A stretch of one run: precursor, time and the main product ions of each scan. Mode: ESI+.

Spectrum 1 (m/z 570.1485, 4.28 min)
masses = { 273.0749,257.0796,317.0836,274.0768,163.0381,331.0469,313.0356,219.0174,201.0054,137.0245,441.1173,295.0252,140.0694,255.0641,397.0555,279.0618,409.0630,258.0799,158.9939,269.0842,457.0769,115.0412,325.0145,349.0516 };
heights = { 999,867,405,253,247,224,184,130,118,102,89,86,85,76,64,59,57,55,54,54,53,51,50,50 };

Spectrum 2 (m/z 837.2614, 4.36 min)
masses = { 257.0802,258.0827,419.1335,420.1385,255.0626,147.0430,259.0866,421.1409 };
heights = { 999,159,150,32,27,17,17,14 };

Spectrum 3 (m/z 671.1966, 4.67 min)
masses = { 257.0801,97.0271,258.0818,137.0227,121.0287,147.0401,217.0474,151.0382,259.0824 };
heights = { 999,212,149,98,72,62,43,25,18 };

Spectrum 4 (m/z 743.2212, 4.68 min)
masses = { 257.0790,177.0541,258.0830,147.0374,245.0779,191.0683,137.0213,207.0641,97.0270,107.0471,291.0811,309.0962,259.0921,167.0314 };
heights = { 999,210,113,88,87,86,82,79,74,67,59,57,52,50 };

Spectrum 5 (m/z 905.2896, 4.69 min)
masses = { 337.1059,325.1068,257.0807,355.1172,439.1382,137.0581,305.0777,338.1081,326.1130,421.1294,219.0612,201.0520,167.0337,356.1172,177.0523,451.1392,137.0204,393.1335,258.0824,487.1569,440.1411,315.0851,97.0262,269.0770,307.0899,405.1348,299.0914,207.0686,245.0784,189.0513,297.0790,452.1451,403.1172,147.0431,175.0391,233.0733 };
heights = { 999,917,604,344,328,325,234,229,223,201,195,178,159,152,141,139,128,126,121,121,117,111,108,104,99,94,87,86,79,78,77,76,74,73,73,66 };

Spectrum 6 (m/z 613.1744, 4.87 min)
masses = { 335.0901,336.0934,613.1757,257.0804,321.1110,337.0947,458.1705,456.1521,453.3330,258.0826,107.0486 };
heights = { 999,237,152,107,43,32,21,16,13,12,11 };

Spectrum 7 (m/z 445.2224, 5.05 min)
masses = { 295.0587,351.1223,369.1328,189.0900,352.1255,370.1389,296.0641,425.1927,205.0814,207.1025,297.0738,353.1354,426.1998,407.1825,191.1064,149.0271,133.0271,203.0675,339.1548 };
heights = { 999,867,621,335,184,151,131,129,104,95,70,69,61,58,47,43,42,41,40 };

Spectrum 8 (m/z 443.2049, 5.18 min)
masses = { 149.0220,351.1224,205.0845,167.0314,191.1033,311.0893,313.0732,295.0609,367.1543,189.0868,229.0850,349.1013,203.0688,407.1849,175.0384,369.1326,367.1180,331.0478,293.0801,331.0794,150.0256,405.1724 };
heights = { 999,238,202,158,131,126,88,86,83,77,68,68,67,67,66,62,60,59,55,53,52,51 };

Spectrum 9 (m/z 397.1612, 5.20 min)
masses = { 397.1611,191.1053,135.0430,192.1099,149.0244 };
heights = { 999,292,103,32,28 };

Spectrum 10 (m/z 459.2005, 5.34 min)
masses = { 311.0538,367.1158,312.0570,293.0421,368.1198,275.0096,177.0151,349.0006,385.1255,245.0821,189.1641,441.1822,189.0894,203.0657 };
heights = { 999,231,179,83,83,55,46,44,42,40,39,38,35,35 };

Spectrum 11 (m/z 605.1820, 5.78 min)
masses = { 121.0271,485.1596,327.1215,486.1625,605.1823,470.1376,483.1417,217.0835,429.0964,122.0318,430.0987,549.1256,511.1302,471.1393,545.1586,484.1474,468.1174,487.1640,427.0815,443.0728,428.0843,603.1695,328.1230,399.0870,285.0368,321.1075,309.1173,355.1544 };
heights = { 999,883,254,226,204,182,167,167,164,151,115,101,94,92,83,77,74,67,67,65,55,55,52,52,51,48,47,45 };

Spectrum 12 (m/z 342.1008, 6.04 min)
masses = { 284.0621,283.0583,147.0419,189.0895,340.1246,323.1272,123.0435,285.0657,209.0117,147.0788,121.0263,205.0849,173.0954,233.0475,251.0591,295.1311,190.9990,172.9909,155.0833,135.0414,227.0207,213.0908,149.0223,119.0468,322.1126,163.0397,339.1199,245.0486,190.0935,215.0706,256.0703,148.0454,215.0368,263.0624,199.0714,280.0701 };
heights = { 999,783,401,381,268,246,175,156,152,140,139,138,128,121,121,115,111,107,103,93,88,86,85,77,76,68,68,67,63,63,63,60,60,58,55,55 };

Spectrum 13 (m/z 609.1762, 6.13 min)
masses = { 189.0899,389.0635,351.1220,390.0697,285.0397,609.1760,259.0576,352.1265,190.0931,149.0211,121.0279,147.0783,591.1736,592.1824,287.0946,167.0326,391.0829,285.0782,187.0792,147.0428,385.0954 };
heights = { 999,846,483,351,243,202,174,137,129,117,106,82,82,72,65,63,62,62,61,54,46 };

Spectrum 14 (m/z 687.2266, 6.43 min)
masses = { 381.0993,399.1106,684.2297,363.0905,685.2318,687.2336,382.1018,413.0940,400.1149,321.1089,364.0892,361.1016,343.0971,359.0858,395.0780,360.0924,337.1054,683.2220,344.0942,325.1388,203.0683,189.0908,431.0966,251.0552,123.0445,417.1201,364.1361,362.0989,385.0917,414.0941,322.1160,297.1068 };
heights = { 999,767,686,457,375,283,214,177,153,119,113,112,103,93,85,84,81,75,70,68,57,52,50,47,45,39,39,38,38,38,37,36 };

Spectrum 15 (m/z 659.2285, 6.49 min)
masses = { 659.2274,321.1112,323.1270,603.1650,604.1725,322.1157,337.1032,657.2109,189.0921,605.1804,137.0220,471.1451,205.0829,415.0799,339.1265,309.1124,325.1436,163.0399,547.1732,203.0657,123.0409,324.1294,267.0625,481.1246,643.2394,483.1505,269.0806,283.0572,443.1443,147.0411,337.1374,187.0704,445.1611,467.1514,472.1476,161.0599 };
heights = { 999,163,148,122,54,38,35,24,24,23,22,22,20,18,16,16,15,14,14,14,13,13,12,12,12,12,11,11,10,10,10,10,10,10,10,10 };

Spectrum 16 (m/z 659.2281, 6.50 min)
masses = { 659.2278,323.1263,321.1123,603.1678,657.2116,189.0897,604.1694,471.1470,322.1147,205.0834,267.0634,137.0223,123.0418,643.2246,337.1142,309.1102,283.0598,645.2421,324.1334,605.1723,469.1342,325.1067,351.1203,353.1381,255.0605,338.1147,333.1121,339.1143,472.1586,445.1624,455.1430,644.2269,547.1693,457.1333,483.1424,307.0909 };
heights = { 999,263,228,123,84,62,60,60,53,47,44,42,40,37,35,33,33,32,31,31,24,22,21,21,20,20,19,19,19,19,18,18,18,18,18,17 };

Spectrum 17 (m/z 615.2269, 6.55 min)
masses = { 279.0901,615.2264,337.1422,335.1269,428.1852,321.1122,280.0920,204.0426,492.1461,338.1454,124.0853,336.1300,140.0146,186.0311,149.0588,429.1893,281.0880,156.0108,351.1216,322.1157,189.0897,493.1511,158.0955,163.0744,292.1343,414.1673,317.1178,280.1311,137.0570,187.0752,353.1433,134.0968,283.0976,106.0635,123.0425,319.1323 };
heights = { 999,532,472,326,206,152,150,141,130,116,110,83,80,72,64,63,53,53,45,43,42,40,39,35,30,29,29,29,28,28,26,22,21,20,18,17 };

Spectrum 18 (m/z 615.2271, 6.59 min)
masses = { 279.0896,337.1422,615.2279,335.1272,428.1866,124.0861,280.0938,321.1099,204.0422,186.0317,338.1464,492.1462,140.0149,429.1864,149.0579,336.1314,189.0894,280.1291,281.0968,158.0940,283.0969,351.1215,323.1337,414.1695,292.1317,322.1134,161.0586,187.0781,339.1534,163.0757,352.1252,147.0436,278.1145,156.0110,493.1421,137.0544 };
heights = { 999,430,430,324,194,171,151,149,142,128,112,101,92,89,76,75,63,38,37,35,34,34,28,27,27,27,27,27,26,26,26,26,26,24,23,19 };

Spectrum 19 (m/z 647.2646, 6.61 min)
masses = { 644.2361,645.2407,189.0897,588.1735,321.1107,323.1253,267.0656,591.1990,322.1144,389.1032,589.1765,279.0665,335.1262,534.1971,647.2589,445.1639,324.1311,643.2336,468.1526,467.1485,592.2017,587.1685,337.1397,191.1064,319.0953,509.1960,333.1122,268.0670,190.0949,469.1565,123.0416,456.1528,455.1471,215.1055,269.0820,135.0435 };
heights = { 999,381,187,175,142,132,107,101,68,67,60,58,52,48,47,47,45,41,39,39,37,34,33,33,31,30,30,30,30,29,28,28,28,27,26,25 };

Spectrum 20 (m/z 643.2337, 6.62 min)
masses = { 643.2323,587.1694,321.1113,588.1722,533.1964,189.0895,467.1487,455.1478,322.1134,534.1978,641.2149,267.0646,323.1253,335.1263,589.1747,399.0874,333.1129,591.2014,357.1095,123.0430,453.1325,445.1649,456.1507,468.1538,307.0930,297.1112,137.0234,469.1572,319.0959,279.0670,441.1282,389.0987,269.0823,521.2000,337.1425 };
heights = { 999,133,115,59,54,45,36,33,29,26,25,24,22,20,15,12,12,12,12,10,10,10,9,9,9,8,8,8,7,7,7,6,6,5,5 };

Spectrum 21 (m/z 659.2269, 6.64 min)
masses = { 321.1121,322.1156,323.1261,189.0892,659.2277,337.1075,657.2116,173.0959,607.1981,605.1783,549.1889,551.2018,339.1215,351.1194,205.0831,187.0766,267.0654,319.0945,485.1633,483.1527,203.0659,373.1033,429.1324,443.1497,374.1093,552.2076,495.1408,606.1861,459.1400,137.0232,643.2368,601.1501,149.0233,333.1118,123.0427,341.1385 };
heights = { 999,183,168,127,125,103,102,86,69,65,61,56,50,46,44,40,39,38,34,32,32,30,30,29,28,27,27,27,26,25,25,24,24,24,23,23 };

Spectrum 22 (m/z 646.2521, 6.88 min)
masses = { 189.0899,321.1114,443.1490,267.0643,215.1054,535.2114,322.1151,335.1267,190.0936,444.1516,536.2155,469.1650,147.0789,333.1115,269.0794,268.0682,646.2513,123.0424,147.0432,323.1234,359.1267,307.0953,445.1609,173.0590,337.1416,216.1087,643.2328,293.0802,589.1869,293.1165,281.0797,336.1320,389.1010,347.1266,297.1118,197.0953 };
heights = { 999,980,397,372,295,254,218,131,124,111,84,83,75,71,64,62,56,56,55,54,51,51,48,48,48,44,42,41,37,36,35,34,31,31,30,28 };

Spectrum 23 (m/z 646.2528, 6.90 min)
masses = { 321.1111,189.0898,443.1486,267.0641,215.1053,535.2124,322.1144,643.2339,190.0938,335.1264,444.1517,644.2355,536.2145,469.1650,333.1117,147.0791,269.0789,123.0430,646.2519,323.1206,147.0433,307.0948,268.0676,445.1614,359.1263,293.1154,293.0809,173.0587,589.1853,337.1404,216.1084,389.1004,281.0800,297.1122,347.1263,319.0954 };
heights = { 999,976,422,356,293,231,222,181,141,134,120,93,88,79,76,73,67,65,65,62,60,60,59,53,53,52,48,45,43,43,41,38,34,28,28,27 };

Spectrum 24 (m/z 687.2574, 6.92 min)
masses = { 687.2576,189.0916,685.2476,670.2537,669.2486,684.2247,203.0677,323.1279,611.2119,173.0950 };
heights = { 999,43,33,25,25,18,17,13,13,12 };

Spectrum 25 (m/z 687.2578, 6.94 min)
masses = { 687.2562,431.1820,685.2565,321.1103,189.0895,407.1474,513.1104,669.2391,279.0895,667.2395 };
heights = { 999,81,67,45,42,34,34,33,32,30 };

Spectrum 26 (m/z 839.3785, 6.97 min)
masses = { 431.1831,429.1665,433.1980,432.1859,430.1709,427.1535,437.1971 };
heights = { 999,781,274,231,221,73,32 };

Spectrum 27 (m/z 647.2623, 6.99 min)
masses = { 321.1109,189.0898,323.1257,644.2366,137.0227,591.2031,645.2460,322.1147,267.0648,443.1501,190.0920,215.1060,592.2083,445.1644,325.1068,511.2097,389.0998,309.1482,647.2667,513.2249,335.1257,323.0897,593.2103,123.0428,191.1046,147.0794,471.1413,535.2130,163.0374,457.1654,534.2008,269.0454,268.0661,171.0811,469.1586,444.1510 };
heights = { 999,944,313,309,267,266,219,195,187,145,144,143,126,118,118,112,94,91,86,83,82,73,72,70,69,68,65,60,59,59,59,56,55,54,54,54 };

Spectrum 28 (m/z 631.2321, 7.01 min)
masses = { 189.0899,429.1328,430.1360,321.1113,190.0937,631.2292,431.1447,147.0786,375.0851,215.1042,319.0959,322.1133,255.0643,307.0953,629.2156,575.1687,453.1341,147.0423,297.1109,519.1794,241.0476,320.1022,171.0783,401.1349,455.1426,306.0888,576.1746,257.0442,376.0889,173.0575,387.0843,401.0991,267.0638,269.0378,520.1844,308.1001 };
heights = { 999,641,182,174,111,83,72,66,62,49,48,46,44,43,42,41,40,38,37,37,36,34,33,33,32,29,27,26,26,25,24,23,22,21,20,20 };

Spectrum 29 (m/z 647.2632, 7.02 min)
masses = { 189.0898,321.1111,325.1430,591.1999,323.1270,322.1138,137.0218,645.2457,644.2354,443.1492,267.0638,190.0923,592.2061,323.0893,123.0437,215.1069,647.2611,445.1661,429.1333,389.1028,468.1553,203.1033,326.1443,467.1486,534.1993,163.0387,335.1264,309.1458,147.0414,511.2124,471.1437,535.2072,337.1419,444.1542,455.1781,147.0802 };
heights = { 999,496,354,272,245,216,179,175,169,143,142,117,108,96,91,86,86,85,77,76,68,67,67,66,66,61,56,56,55,55,51,50,50,49,49,49 };

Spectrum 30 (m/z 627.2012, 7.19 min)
masses = { 627.2035,624.0350,321.1107,625.0399,319.0965,504.1553,189.0882,609.1868,203.0701,453.1306,542.0127,457.9923,560.0201,123.0432,293.0815 };
heights = { 999,132,30,23,23,21,19,13,13,12,10,9,9,8,8 };

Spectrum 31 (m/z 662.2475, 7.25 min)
masses = { 189.0897,351.1221,281.0423,605.1804,349.1076,337.1058,309.1133,335.0924,643.2279,659.2302,441.1349,203.0690,660.2306,191.1051,352.1266,607.1993,353.1376,321.1110,662.2454,587.1760,153.0154,215.1064,283.0567,323.1235,190.0937,644.2304,339.1219,387.0841,459.1416,645.2467,163.0379,282.0439,311.1253,461.1591,336.0974,606.1810 };
heights = { 999,858,598,325,311,286,284,220,210,209,201,186,183,178,170,163,141,140,133,125,121,120,113,111,110,110,106,105,102,96,93,93,90,90,89,87 };

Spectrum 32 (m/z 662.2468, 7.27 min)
masses = { 351.1224,189.0900,309.1119,335.0915,352.1258,441.1331,337.1058,281.0437,605.1808,311.1257,643.2354,336.0978,659.2250,353.1338,203.0698,321.1105,373.0721,191.1047,190.0934,310.1136,587.1703,337.1410,606.1868,644.2351,349.1077,660.2261,163.0401,255.0611,662.2419,442.1351,149.0206,338.1124,267.0637,285.0756,151.0376,593.1788 };
heights = { 999,629,394,360,250,209,201,201,157,146,101,96,91,90,87,80,79,72,71,68,61,61,60,59,58,57,54,53,49,42,40,40,40,39,39,38 };

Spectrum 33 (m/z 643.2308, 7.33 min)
masses = { 189.0900,321.1112,443.1485,333.1114,535.2121,215.1059,322.1144,267.0645,444.1516,190.0936,469.1651,147.0796,334.1151,335.1260,445.1619,536.2167,589.1842,337.1425,147.0428,269.0795,171.0799,457.1652,347.1272,293.1144,123.0428,307.0950,359.1250,643.2322,297.1117,119.0481,511.2111,470.1682,293.0803,306.0877,303.1006,281.0794 };
heights = { 999,756,473,408,145,129,125,121,100,96,76,68,65,50,49,44,42,42,37,34,32,30,30,27,27,26,25,25,22,21,19,19,18,18,18,18 };

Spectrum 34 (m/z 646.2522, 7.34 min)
masses = { 189.0900,321.1113,443.1488,333.1116,267.0642,215.1057,535.2114,322.1148,190.0932,444.1519,646.2518,147.0796,335.1264,469.1644,334.1145,536.2149,445.1613,147.0425,337.1424,269.0789,123.0431,268.0673,293.1164,347.1276,323.1200,589.1865,359.1266,171.0791,307.0956,309.1100,457.1641,297.1111,216.1088,293.0809,173.0586,306.0871 };
heights = { 999,751,437,342,183,177,162,156,121,114,92,78,76,72,64,59,52,49,47,44,37,32,32,30,29,29,29,28,27,25,25,24,24,23,23,21 };

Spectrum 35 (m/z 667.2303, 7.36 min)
masses = { 667.2308,189.0914,321.1130,591.1705,525.1244,573.1553,443.1482,215.1037,190.0949,574.1687,444.1541,526.1205,535.2161,359.1260,323.1214,267.0656,507.1170,322.1157,645.2551,592.1724,543.1389,557.1957,609.1752,536.2139,546.1937,445.1554,558.1855,333.1116 };
heights = { 999,131,127,83,70,65,64,60,57,53,50,50,44,39,39,37,37,34,34,31,31,30,29,28,27,27,26,25 };

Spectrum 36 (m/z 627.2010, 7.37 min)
masses = { 627.2006,624.0318,319.0963,321.1102,277.0500,320.1016,625.0389,189.0908,542.0103,293.0824,612.1722,453.1318,322.1154,305.0833,495.1838,123.0431,429.1422,504.1501,560.0131,454.1403,137.0217 };
heights = { 999,114,96,58,39,38,26,23,21,14,12,12,11,11,11,10,10,9,9,8,8 };

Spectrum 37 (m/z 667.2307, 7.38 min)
masses = { 667.2317,189.0884,389.1759,321.1061,352.1261,190.0921,137.0614,574.1619,310.1158,445.1467 };
heights = { 999,92,43,40,38,34,34,33,32,32 };

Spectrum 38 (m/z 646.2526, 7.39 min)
masses = { 189.0898,321.1113,443.1492,267.0643,511.2103,445.1628,322.1154,337.1433,333.1117,190.0932,444.1524,512.2150,469.1653,215.1062,323.1245,147.0787,535.2123,309.1119,646.2561,446.1682,335.1259,123.0427,268.0678,334.1141,147.0430,643.2327,243.0628,137.0225,269.0770,171.0798,307.0963,591.2010,338.1459,255.0633,536.2142,513.2170 };
heights = { 999,700,322,261,223,218,195,155,145,125,96,90,78,78,76,75,65,65,65,59,52,51,47,43,40,39,37,29,28,28,27,27,26,26,25,24 };

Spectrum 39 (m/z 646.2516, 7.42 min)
masses = { 189.0900,445.1643,321.1116,443.1490,333.1120,446.1672,267.0637,511.2101,643.2316,322.1143,190.0927,309.1122,337.1429,147.0791,243.0641,215.1047,646.2515,644.2340,334.1149,469.1635,323.1253,444.1522,335.1273,535.2091,512.2153,589.1857,257.0791,268.0678,447.1758,467.1517,123.0428,147.0435,255.0652,307.0981,441.1294,293.0789 };
heights = { 999,954,778,272,270,243,186,171,155,145,106,103,94,90,86,85,82,78,74,74,59,59,56,54,52,42,41,40,37,36,36,35,33,32,31,31 };

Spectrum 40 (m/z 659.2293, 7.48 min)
masses = { 189.0887,335.0917,351.1214,309.1103,439.1172,659.2249,352.1258,310.1170,440.1204,641.2192,336.0959,349.1049,657.2171,337.1030,190.0953,321.1102,441.1330,147.0790,307.0964,137.0230,457.1321,643.2309,163.0386,149.0221,147.0426,281.1212,603.1556,642.2302,337.1384,471.1419,333.1130,281.0434,215.1038,205.0848,293.0804,308.1018 };
heights = { 999,899,878,801,556,416,201,198,151,138,130,124,123,116,110,107,73,72,67,64,62,59,59,54,54,54,53,53,52,51,51,50,50,50,50,50 };

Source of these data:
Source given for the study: food metagenome
Mass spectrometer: maXis
This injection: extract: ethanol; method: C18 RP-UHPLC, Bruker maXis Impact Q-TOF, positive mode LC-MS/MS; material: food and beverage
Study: Global Foodomics dataset 3500
Tags: food
